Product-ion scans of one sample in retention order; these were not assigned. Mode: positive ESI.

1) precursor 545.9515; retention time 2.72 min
73.955:18;80.947:71;97.026:13;136.061:68;198.082:7;214.071:69;214.127:4;296.954:48;312.044:100;334.934:17;371.881:13;372.425:11;376.919:50;392.882:72;392.941:4;425.385:14;432.985:48;494.874:13

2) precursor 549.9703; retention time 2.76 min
97.026:25;136.061:100;216.777:4;217.864:4;298.933:12;300.878:6;378.895:17;416.139:9;419.932:17;493.373:5;497.167:5;515.964:10;515.988:7;518.319:5;531.956:22;532.150:8;532.963:11;533.964:4

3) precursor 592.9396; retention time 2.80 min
97.029:36;136.060:51;137.062:23;152.059:100;152.095:10;282.908:46;312.043:25;383.973:55;407.852:22;446.878:25;447.891:12;463.879:31;475.970:14;491.876:27;538.850:27;550.638:15;560.910:94;562.911:14

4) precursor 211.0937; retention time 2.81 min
80.948:100;80.996:4;92.901:66;92.942:5;96.958:6;105.032:54;105.059:5;105.081:3;119.875:28;122.968:42;136.929:46;136.963:5;151.006:79;151.068:3;152.106:18;168.033:2;195.111:26;211.091:13

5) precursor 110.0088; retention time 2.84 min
65.037:70;65.058:9;68.983:86;78.034:48;78.994:100;79.017:12;92.050:87;92.073:10;92.093:3

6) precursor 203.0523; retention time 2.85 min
63.061:4;74.058:20;85.027:100;86.097:69;90.970:12;109.993:2;112.847:4;138.051:18;176.055:20;184.225:25

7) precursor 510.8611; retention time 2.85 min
214.182:3;412.171:9;412.794:8;510.862:100

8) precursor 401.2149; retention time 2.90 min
70.064:53;70.087:5;96.023:52;97.077:57;136.062:37;190.987:65;191.016:7;205.093:86;205.121:14;219.969:12;246.296:13;258.930:30;311.066:43;356.823:50;401.220:100

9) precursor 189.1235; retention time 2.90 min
70.029:44;70.052:4;84.959:100;84.997:4;128.942:7;132.901:10;132.987:45;138.913:6;145.018:25;145.069:2;150.914:29;150.957:3

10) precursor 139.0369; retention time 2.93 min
71.049:33;71.082:3;72.937:26;97.969:100;98.037:5;100.930:38;113.017:15;122.940:12

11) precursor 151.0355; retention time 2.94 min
66.019:19;66.070:6;66.985:5;68.983:100;84.938:13;112.006:27;112.027:5;125.059:53;125.107:3;135.027:16;136.013:24;136.074:2

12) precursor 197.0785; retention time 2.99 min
84.044:100;95.062:31;111.977:36;141.149:11;181.082:24;182.046:4

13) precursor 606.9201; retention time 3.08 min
97.030:18;136.062:100;152.059:48;231.079:74;254.277:16;315.948:46;424.920:48;435.802:16;475.887:36;493.041:16;494.664:17;539.166:17;558.907:52;561.266:13;561.748:15;561.916:36;561.950:14;589.674:29

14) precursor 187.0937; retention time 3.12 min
60.938:22;83.085:49;91.908:26;98.973:46;100.959:60;100.984:6;101.014:15;101.940:62;112.074:100;112.134:3;121.082:3;129.011:29;154.199:17

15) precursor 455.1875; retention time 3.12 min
123.054:35;129.104:19;136.062:89;136.112:7;136.127:5;152.057:58;228.881:6;268.865:6;282.950:77;296.161:12;321.292:36;326.830:14;331.210:9;355.107:5;381.666:10;408.983:23;448.099:4;455.192:100

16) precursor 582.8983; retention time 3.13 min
136.060:62;211.133:11;242.008:13;268.108:37;334.822:98;389.831:48;393.758:11;399.312:22;429.828:100;451.840:97;476.292:93;504.058:9;506.236:22;529.673:25;529.745:14;529.761:14;537.815:35;544.818:26

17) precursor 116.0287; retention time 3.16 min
70.063:16;71.930:100;71.967:5;72.079:75;74.929:31;75.081:3;90.904:64;90.937:4;91.023:10;91.059:2

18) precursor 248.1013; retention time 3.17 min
65.964:34;71.049:8;75.005:9;84.082:80;84.108:8;121.091:20;143.140:24;144.914:42;188.901:59;200.933:71;200.986:3;206.920:68;212.937:17;212.959:100;212.990:13;213.018:4;213.832:8;216.946:21

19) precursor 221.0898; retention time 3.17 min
85.053:26;85.114:9;85.943:40;88.936:28;96.968:100;119.097:4;120.872:45;120.894:6;133.910:53;137.961:81;138.007:5;145.063:62;145.075:55;145.115:5;150.083:36;178.070:74;181.159:16;206.118:26

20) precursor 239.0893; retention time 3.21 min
68.016:44;70.981:36;92.964:33;95.060:100;95.090:10;97.969:51;114.878:40;122.073:51;129.024:40;129.054:5;154.124:13;162.900:100;172.867:12;180.919:21;183.870:21;199.013:5;204.905:44;224.220:8

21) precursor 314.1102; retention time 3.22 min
128.967:18;136.063:100;136.109:4;137.108:19;164.056:22;164.081:4;164.097:3;166.017:19;224.922:14;226.087:6;236.850:11;238.888:18;252.141:40;252.828:19;254.843:11;254.872:6;255.271:5;275.802:4

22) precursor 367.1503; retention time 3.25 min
89.038:39;136.060:50;156.078:47;157.083:33;160.076:40;170.058:57;184.077:81;188.074:36;202.086:33;212.067:61;214.079:31;221.076:32;229.096:66;230.082:100;230.098:59;236.070:62;258.094:50;285.094:49

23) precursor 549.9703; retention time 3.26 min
96.921:16;97.028:31;136.061:100;136.180:22;171.223:5;250.091:16;302.878:4;332.946:9;378.895:11;435.941:20;455.187:6;514.447:5;529.336:9;531.958:66;532.427:5;534.666:6;538.444:4;549.968:22

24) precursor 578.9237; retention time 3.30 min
136.062:100;164.058:18;201.139:14;250.088:22;250.221:5;334.221:14;374.906:50;407.854:37;412.915:15;429.875:26;448.878:11;484.160:13;501.392:54;501.572:7;502.908:8;536.090:14;544.435:9;560.902:57

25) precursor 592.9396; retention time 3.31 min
97.028:50;136.061:100;152.053:93;231.073:50;374.910:60;413.773:85;440.872:22;462.850:25;463.823:21;478.926:67;496.213:26;497.970:17;521.523:22;527.141:35;558.674:38;560.916:96;561.163:21;562.912:35

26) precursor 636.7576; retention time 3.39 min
88.897:3;136.058:6;152.053:4;193.042:5;330.366:6;428.041:11;450.700:2;451.768:3;461.257:6;486.870:3;532.794:6;563.117:2;575.327:4;578.644:2;581.521:4;592.707:15;601.322:6;636.759:100

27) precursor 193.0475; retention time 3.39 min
67.935:31;67.944:33;84.960:100;92.965:55;97.960:36;104.957:67;105.123:15;107.039:19;108.963:64;109.007:5;110.976:27;122.966:60;122.985:10;123.015:4;134.892:35;142.937:50;146.970:19;176.047:6

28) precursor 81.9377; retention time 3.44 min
81.938:100;81.976:5;82.080:16;82.098:14;82.111:9

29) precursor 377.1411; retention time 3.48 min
76.019:26;103.022:14;129.033:24;146.063:51;162.021:13;205.127:12;216.123:21;256.089:7;270.820:5;270.843:8;284.790:7;300.841:57;300.890:5;300.938:3;315.212:10;319.006:7;339.198:8;377.141:100

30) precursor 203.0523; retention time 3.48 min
62.059:24;72.045:54;84.959:75;84.986:6;85.005:7;85.027:100;85.079:4;86.965:38;101.118:10;112.113:30;117.932:21;117.963:3;122.969:11;143.997:23;147.078:9;160.908:27;186.089:30;188.127:28

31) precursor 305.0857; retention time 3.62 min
83.047:6;84.044:7;136.059:18;142.047:6;173.005:8;173.045:100;173.136:6;174.876:7;175.005:9;182.903:10;189.023:6;189.048:7;212.875:7;215.866:9;235.024:6;243.870:10;246.927:14;300.822:15

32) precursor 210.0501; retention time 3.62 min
86.058:100;86.082:13;87.086:21;93.000:100;108.084:21;112.042:16;122.970:47;126.053:80;141.141:8;151.005:34;151.969:46;152.865:14;152.986:43;153.005:13;168.955:75;168.990:10;169.004:8;205.001:16

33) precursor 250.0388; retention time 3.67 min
67.981:49;81.995:87;84.959:100;86.906:45;110.070:36;131.010:49;145.153:6;160.044:48;184.012:48;184.864:96;186.020:20;189.808:22;192.208:23;192.225:10;199.929:64;208.985:6;209.880:74;213.947:34

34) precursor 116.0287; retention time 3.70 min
60.986:19;65.039:32;72.986:51;73.036:2;75.003:16;75.064:2;77.039:100;77.076:3;77.090:4;83.024:4;84.909:7;86.017:34;86.048:2;91.055:9

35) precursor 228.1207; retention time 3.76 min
81.954:20;81.970:5;97.991:49;100.051:53;107.050:87;107.089:5;107.104:3;107.119:3;112.970:88;113.013:3;113.030:3;123.907:100;123.972:3;127.006:25;156.867:35

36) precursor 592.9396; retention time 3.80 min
119.035:12;136.061:100;136.091:8;137.063:27;152.056:25;219.114:7;231.073:7;406.764:7;407.852:30;455.788:7;458.726:18;463.935:7;475.883:30;498.768:25;505.188:25;542.899:14;560.914:24;561.909:9

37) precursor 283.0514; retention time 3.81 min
74.931:14;97.025:36;136.059:100;153.070:97;153.118:6;172.903:8;188.927:51;192.970:74;199.106:6;220.889:59;220.930:7;220.961:5;258.855:44;258.916:3;278.960:9

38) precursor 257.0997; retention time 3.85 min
72.082:29;74.932:16;90.870:6;101.105:21;106.980:39;125.000:20;137.072:21;142.908:28;160.097:18;167.020:5;188.040:4;198.927:20;199.929:14;205.105:8;216.940:16;218.194:8;221.087:15;257.101:100

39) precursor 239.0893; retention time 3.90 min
82.044:9;85.105:12;108.040:47;125.147:12;126.981:100;127.037:10;135.100:12;138.930:6;194.852:39;202.994:49;212.906:16;237.198:7

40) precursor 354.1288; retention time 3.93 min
70.026:19;99.052:30;111.117:49;123.039:21;134.098:53;136.074:100;137.961:49;185.038:24;193.095:36;197.130:18;204.903:31;207.025:40;220.079:32;243.091:15;270.056:18;290.854:16;349.823:18;350.754:22

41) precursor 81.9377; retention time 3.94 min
62.484:100;62.518:6;71.487:84;71.512:5;73.938:56;81.935:44

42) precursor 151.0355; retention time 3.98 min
66.017:31;68.982:100;69.005:10;69.023:3;69.984:11;80.051:10;84.937:10;104.958:7;111.011:18

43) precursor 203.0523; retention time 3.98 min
61.029:85;88.074:59;88.980:61;104.095:54;106.063:86;118.922:41;122.967:67;134.917:45;136.932:56;160.917:37;173.984:100;182.229:16

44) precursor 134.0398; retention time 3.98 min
60.985:12;72.984:22;73.001:4;75.002:100;75.046:3;88.989:21;92.024:19;92.901:18;93.027:9;94.898:7;95.008:14;105.953:19;105.981:2;118.919:20;119.085:4;119.101:2

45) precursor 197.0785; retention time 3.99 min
74.034:7;95.024:51;95.063:4;96.961:66;113.961:49;117.937:56;117.982:4;118.917:29;120.954:100;124.966:12;138.963:79;139.011:4;150.962:52;153.070:56;153.106:5;156.927:32;157.196:10;164.865:13

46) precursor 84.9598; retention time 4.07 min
66.986:54;67.014:3;79.940:31;84.958:100

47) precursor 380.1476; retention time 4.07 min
81.090:8;113.041:82;113.061:17;116.015:72;131.053:100;165.016:20;165.030:10;213.133:32;218.062:39;246.842:42;247.794:9;279.984:79;290.943:66;303.897:34;321.977:14;322.141:44;340.233:26;356.840:32

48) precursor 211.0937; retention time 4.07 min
67.052:18;84.959:26;96.961:100;97.004:5;112.989:49;124.967:50;124.996:3;125.990:39;134.911:75;134.943:9;134.974:5;134.996:48;138.962:42;153.100:5;170.997:36;183.093:29;186.875:5;194.903:3

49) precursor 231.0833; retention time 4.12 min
84.959:57;98.059:58;136.064:48;137.882:18;137.894:4;147.926:60;147.989:3;156.888:32;159.086:4;164.927:44;171.857:31;173.077:18;190.013:100;192.932:7;193.244:6;198.890:36;198.929:41;211.756:15

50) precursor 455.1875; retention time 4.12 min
177.062:43;177.095:4;225.956:35;260.901:29;286.867:100;295.915:10;298.883:23;304.871:50;313.878:6;326.023:18;347.374:33;360.820:39;403.796:48;403.816:15;429.391:17;438.768:42;439.239:29;455.188:85

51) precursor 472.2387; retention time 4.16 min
129.098:100;132.010:55;178.071:90;244.129:17;244.162:89;244.204:14;294.744:67;307.982:15;314.789:8;341.087:35;349.804:29;349.842:71;356.833:18;393.110:44;396.167:27;408.336:89;408.394:11;410.848:14

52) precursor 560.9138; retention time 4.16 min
125.059:100;125.107:6;136.061:72;177.065:42;194.066:22;200.853:19;239.852:15;319.842:10;329.838:63;341.879:20;396.231:28;454.797:50;454.860:5;463.950:13;489.458:8;501.265:8;542.061:43;560.915:75

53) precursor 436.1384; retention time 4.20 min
76.022:81;76.056:7;108.042:69;108.087:5;108.909:17;148.058:28;252.107:12;328.919:6;332.795:36;343.752:20;356.863:100;356.945:9;366.767:31;369.824:8;370.371:8;370.437:8;385.093:7;402.817:21

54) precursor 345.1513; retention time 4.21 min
72.935:41;76.913:8;113.057:25;129.136:9;136.062:100;153.068:22;183.944:9;197.961:56;234.165:11;243.058:5;245.308:22;270.828:60;274.319:67;285.804:15;286.034:11;318.281:6;343.168:95;343.230:7

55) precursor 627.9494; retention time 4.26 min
97.027:100;97.071:5;136.060:40;137.063:47;137.098:7;149.060:35;318.860:6;387.804:11;463.788:12;475.008:10;501.884:29;573.280:44;582.898:25;582.940:12;583.895:5;597.398:26;599.112:10;627.944:52

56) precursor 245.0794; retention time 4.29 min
69.070:100;69.102:6;72.079:25;84.959:78;87.052:39;88.090:7;128.967:30;136.929:28;139.940:7;173.204:12;188.906:68;188.964:4;199.877:6;206.888:24;214.871:61;220.802:26;226.925:23;231.835:27

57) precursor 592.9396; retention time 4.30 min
65.013:26;97.028:27;136.061:100;164.056:21;182.949:30;208.816:29;225.955:16;372.757:10;436.221:11;442.808:24;452.933:39;480.041:48;481.180:40;481.951:9;530.866:10;535.884:13;560.907:18;562.822:13

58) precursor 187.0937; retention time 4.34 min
60.938:41;97.968:63;97.999:5;98.020:4;100.956:100;100.991:4;101.005:4;101.962:58;102.004:4;103.964:20;109.100:64;109.141:3;120.952:13;128.894:25;182.916:5

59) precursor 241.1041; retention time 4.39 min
91.053:27;102.092:22;109.065:15;111.980:46;112.989:15;125.942:8;127.038:100;127.085:5;136.966:62;137.001:6;139.039:47;139.090:5;153.140:10;156.997:23;157.052:2;205.906:35;205.935:3

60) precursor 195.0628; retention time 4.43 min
89.059:49;89.105:3;98.951:62;98.994:3;103.943:35;120.955:30;122.956:34;122.970:79;136.929:23;138.962:100;138.984:15;139.012:3;148.153:6;148.899:13;149.024:16;181.064:38;181.100:4

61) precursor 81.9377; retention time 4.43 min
72.936:7;75.905:3;79.942:44;81.937:100

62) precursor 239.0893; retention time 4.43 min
84.960:84;92.965:17;123.069:25;136.058:17;139.004:53;139.036:11;139.172:6;170.864:30;196.064:8;198.939:100;198.991:8;222.917:69;222.982:6;224.831:33;224.878:3;232.278:15

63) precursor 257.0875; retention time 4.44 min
72.044:46;88.073:13;102.130:13;118.923:40;126.949:95;131.084:13;172.977:51;179.873:33;180.920:42;181.002:14;186.066:97;194.117:29;198.114:44;198.931:66;218.873:43;219.873:100;219.942:8;221.987:49

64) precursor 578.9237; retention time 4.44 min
112.053:16;116.975:27;136.061:100;227.951:39;231.076:31;311.821:19;356.797:70;401.291:17;417.044:25;425.852:17;446.885:100;460.817:37;468.292:14;480.243:33;480.941:66;497.209:72;525.734:19;560.910:26

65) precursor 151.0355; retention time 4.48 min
60.956:13;64.926:5;66.018:15;68.015:12;68.982:100;69.028:3;69.985:11;95.023:15;95.073:15;96.939:13;99.084:3;104.956:10;105.957:7;110.008:7;124.890:8

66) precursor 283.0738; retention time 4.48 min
60.042:45;70.065:100;84.957:6;96.935:31;124.014:46;136.078:6;169.865:12;172.859:46;192.003:38;200.855:38;205.876:7;210.124:7;210.840:5;224.889:19;226.852:47;229.083:21;257.261:20;280.776:12

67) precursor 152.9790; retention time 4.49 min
68.016:100;68.063:3;70.978:67;70.999:8;72.934:41;73.972:3;79.053:34;79.075:4;85.012:42;85.047:3;95.046:57;111.980:24;112.068:23;125.142:6;137.115:7

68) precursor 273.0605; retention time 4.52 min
72.082:3;82.914:6;83.953:3;133.905:9;148.072:3;154.086:24;154.126:2;159.026:100;159.082:3;159.927:6;181.207:6;182.930:4;192.863:7;192.880:2;207.053:5;216.887:40;216.915:8;220.880:5

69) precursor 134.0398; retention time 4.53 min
60.986:60;61.009:6;62.981:35;63.005:3;63.927:23;72.995:3;75.001:100;75.036:4;86.016:48;92.903:54;102.926:50;118.920:23;119.036:91;119.095:3

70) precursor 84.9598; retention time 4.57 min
77.975:3;78.359:7;84.959:100

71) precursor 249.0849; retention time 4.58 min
84.958:96;84.987:6;85.007:3;129.104:42;137.045:100;137.099:3;138.042:3;139.133:17;153.054:14;176.032:5;182.934:43;182.981:5;184.931:35;209.093:41;212.942:20;214.942:8;236.962:9;240.727:3

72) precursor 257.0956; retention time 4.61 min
60.044:77;69.949:27;82.889:16;105.130:51;127.882:27;129.879:62;144.905:10;172.875:11;173.998:34;185.994:78;197.002:13;198.936:20;200.922:14;214.080:85;226.848:100;230.064:24;233.178:13;239.147:10

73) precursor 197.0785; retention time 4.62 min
65.967:10;73.075:12;78.058:23;113.959:100;116.069:48;128.976:54;133.913:46;138.934:59;138.962:32;139.998:38;140.960:37;146.025:15;149.978:40;152.899:28;153.018:61;153.152:13;163.964:35;179.913:54

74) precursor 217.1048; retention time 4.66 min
70.068:84;83.047:20;83.060:6;118.918:47;134.920:100;136.922:36;139.857:5;155.069:63;182.227:5;198.930:98

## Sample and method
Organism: Homo sapiens
Acquired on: 6540 Q-TOF LC/MS
Material: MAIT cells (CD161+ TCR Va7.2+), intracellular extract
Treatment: IL-12/IL-18 plus anti-CD3/CD28
Time: 16 h
Title: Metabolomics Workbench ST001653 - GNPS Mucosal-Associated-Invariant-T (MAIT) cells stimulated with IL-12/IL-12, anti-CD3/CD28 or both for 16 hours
